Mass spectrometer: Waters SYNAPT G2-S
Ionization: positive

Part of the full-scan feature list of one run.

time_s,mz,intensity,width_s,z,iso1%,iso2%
651,308.208,3.0e2,51,-,-,-
651,310.913,2.6e2,107,-,-,-
651,127.087,2.6e2,51,-,-,-
651,299.183,2.3e2,20,-,-,-
651,100.076,1.8e2,36,-,-,-
651,240.233,1.6e2,21,-,-,-
656,125.083,2.6e3,243,-,-,-
656,311.255,1.3e3,23,-,-,-
656,338.341,1.2e3,24,-,-,-
656,174.082,1.0e3,202,-,-,-
656,187.095,7.2e2,39,-,-,-
656,293.172,6.7e2,282,-,-,-
656,378.901,5.4e2,31,-,-,-
656,317.136,4.7e2,75,-,-,-
656,498.901,4.7e2,135,-,-,-
656,566.889,4.2e2,146,-,-,-
656,624.846,3.9e2,47,-,-,-
656,149.083,3.8e2,127,-,-,-
656,338.109,3.2e2,90,-,-,-
656,703.543,3.1e2,75,-,-,-
656,582.861,3.1e2,108,-,-,-
656,126.078,3.0e2,60,-,-,-
656,259.094,2.9e2,39,-,-,-
656,149.071,2.7e2,28,-,-,-
656,287.144,2.6e2,67,-,-,-
656,299.146,2.6e2,55,-,-,-
656,191.104,2.5e2,21,-,-,-
656,405.174,2.3e2,60,-,-,-
656,234.894,2.2e2,28,-,-,-
656,262.179,2.1e2,24,-,-,-
656,176.082,2.0e2,31,-,-,-
656,302.144,2.0e2,51,-,-,-
656,190.158,1.9e2,44,-,-,-
656,179.130,1.9e2,62,-,-,-
656,253.142,1.7e2,28,-,-,-
656,363.931,1.4e2,23,-,-,-
659,311.258,1.0e3,32,-,-,-
659,582.907,7.4e2,15,-,-,-
659,150.103,6.4e2,95,-,-,-
659,106.951,5.8e2,119,-,-,-
659,245.137,4.8e2,70,-,-,-
659,579.924,4.7e2,15,-,-,-
659,294.939,4.5e2,91,-,-,-
659,200.237,3.9e2,55,-,-,-
659,692.834,2.9e2,72,-,-,-
659,145.107,2.5e2,83,-,-,-
659,152.107,2.5e2,36,-,-,-
659,171.063,2.4e2,119,-,-,-
659,210.084,2.1e2,36,-,-,-
659,333.151,1.8e2,47,-,-,-
659,178.098,1.6e2,63,-,-,-
664,123.092,1.4e3,242,-,-,-
664,582.398,9.0e2,20,-,-,-
664,162.103,5.8e2,47,-,-,-
664,702.863,3.8e2,23,-,-,-
664,299.110,3.5e2,52,-,-,-
664,195.122,3.0e2,103,-,-,-
664,203.128,2.5e2,44,-,-,-
664,192.139,2.1e2,80,-,-,-
664,231.146,2.1e2,36,-,-,-
664,141.068,1.8e2,47,-,-,-
664,517.334,1.6e2,47,-,-,-
664,171.121,1.1e2,28,-,-,-
667,441.297,2.1e3,28,1,43,-
667,420.884,5.3e2,195,-,-,-
667,457.271,4.9e2,15,-,-,-
667,277.104,3.5e2,63,-,-,-
667,123.101,3.0e2,138,-,-,-
667,192.174,2.5e2,49,-,-,-
667,309.166,2.0e2,23,-,-,-
667,203.065,1.9e2,36,-,-,-
671,367.150,5.1e2,20,-,-,-
671,758.221,3.9e2,39,-,-,-
671,354.895,2.8e2,99,-,-,-
671,132.081,1.6e2,44,-,-,-
675,779.152,2.8e2,44,-,-,-
675,153.066,2.4e2,47,-,-,-
675,781.150,2.4e2,28,-,-,-
675,287.088,2.3e2,31,-,-,-
675,176.144,1.8e2,24,-,-,-
675,245.114,1.4e2,28,-,-,-
679,611.923,8.5e2,23,-,-,-
679,109.077,7.3e2,171,-,-,-
679,608.948,5.9e2,11,-,-,-
679,280.096,3.2e2,91,-,-,-
679,399.308,1.8e2,40,-,-,-
684,201.113,3.3e2,23,-,-,-
684,257.100,3.2e2,194,-,-,-
684,120.081,2.4e2,146,-,-,-
684,373.120,2.2e2,20,-,-,-
684,293.136,1.5e2,63,-,-,-
684,443.337,1.5e2,43,-,-,-
687,357.146,1.5e3,36,-,-,-
687,315.180,9.7e2,28,-,-,-
687,355.284,5.6e2,36,1,32,-
687,130.067,5.0e2,24,-,-,-
687,261.150,3.9e2,55,-,-,-
687,368.873,3.3e2,62,-,-,-
687,242.847,2.8e2,34,-,-,-
687,175.123,2.7e2,44,-,-,-
